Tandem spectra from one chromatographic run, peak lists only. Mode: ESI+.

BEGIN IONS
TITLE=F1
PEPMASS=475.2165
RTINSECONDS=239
301.1172 4
311.1694 15
372.1523 11
475.2170 100
END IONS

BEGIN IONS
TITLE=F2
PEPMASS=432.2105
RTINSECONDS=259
169.0956 4
268.1618 17
278.1511 3
329.1481 4
432.2101 100
END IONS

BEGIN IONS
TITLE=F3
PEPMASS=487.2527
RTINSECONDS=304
240.1313 4
313.1521 4
339.1962 12
349.1831 5
384.1859 9
385.1847 4
469.2461 4
487.2524 100
END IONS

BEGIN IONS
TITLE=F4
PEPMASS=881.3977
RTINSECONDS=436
437.1934 71
438.1961 24
439.1965 5
467.1948 100
468.1977 38
469.1973 6
END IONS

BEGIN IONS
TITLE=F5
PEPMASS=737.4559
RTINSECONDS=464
709.4720 3
737.4562 100
END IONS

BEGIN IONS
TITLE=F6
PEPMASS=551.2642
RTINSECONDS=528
463.2195 4
479.2770 5
480.2838 3
492.2509 2
494.2274 3
507.2081 3
509.2483 2
521.2524 2
522.2260 25
523.2277 12
524.2404 4
551.2648 100
END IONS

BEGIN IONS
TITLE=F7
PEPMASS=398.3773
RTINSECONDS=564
122.0964 9
136.1102 5
396.3557 23
398.3768 100
END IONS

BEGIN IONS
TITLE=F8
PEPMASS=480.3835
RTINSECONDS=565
180.1003 11
194.1175 17
206.1165 22
480.3831 100
END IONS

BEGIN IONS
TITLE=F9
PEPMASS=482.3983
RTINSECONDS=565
206.1173 6
207.1161 2
480.3819 19
482.3987 100
END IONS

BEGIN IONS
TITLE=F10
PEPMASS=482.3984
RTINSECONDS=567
194.1165 8
206.1174 10
443.3142 3
479.3543 3
480.3818 16
482.3972 100
END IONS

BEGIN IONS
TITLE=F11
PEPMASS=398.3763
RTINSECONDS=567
108.0815 5
110.0957 8
122.0964 10
396.3594 20
398.3760 100
END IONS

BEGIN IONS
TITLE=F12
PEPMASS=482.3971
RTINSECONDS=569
206.1156 8
443.3122 50
480.3833 33
482.3978 100
END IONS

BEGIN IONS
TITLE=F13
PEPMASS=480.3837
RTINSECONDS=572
206.1165 3
480.3835 100
END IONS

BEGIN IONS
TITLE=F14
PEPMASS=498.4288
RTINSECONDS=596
164.1437 4
210.1491 7
222.1508 7
452.4250 5
457.3349 5
496.3424 4
496.4272 5
498.4286 100
END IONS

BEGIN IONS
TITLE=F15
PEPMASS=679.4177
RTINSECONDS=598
325.2107 9
677.3972 6
677.5797 3
679.4182 100
END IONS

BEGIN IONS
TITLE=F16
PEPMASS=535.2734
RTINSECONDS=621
433.2387 1
447.2188 2
448.2609 1
461.2336 1
462.2403 2
463.2860 6
464.2880 2
475.2502 1
476.2577 9
477.2605 3
492.2513 1
493.2564 1
506.2308 2
507.2755 5
508.2766 2
520.2480 2
521.2495 1
535.2737 100
END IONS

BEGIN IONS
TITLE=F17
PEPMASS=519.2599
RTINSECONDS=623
462.2369 3
479.3083 4
519.2600 100
END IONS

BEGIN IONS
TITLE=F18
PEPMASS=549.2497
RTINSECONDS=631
477.2628 4
488.2089 2
489.2292 7
490.2349 3
494.2372 2
503.2412 11
504.2509 4
505.2576 4
521.2578 7
522.2588 2
534.2243 2
549.2486 100
END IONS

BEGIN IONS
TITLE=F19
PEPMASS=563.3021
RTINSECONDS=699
433.2153 3
435.2521 7
436.2542 3
447.2179 4
448.2212 4
535.2939 13
536.3002 4
537.3111 4
563.3003 100
END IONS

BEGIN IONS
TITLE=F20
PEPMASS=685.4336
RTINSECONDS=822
553.3303 3
685.4336 100
END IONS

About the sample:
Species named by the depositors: Homo sapiens
MS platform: maXis
Project: Mattress Dust
Tags: asthma
MassIVE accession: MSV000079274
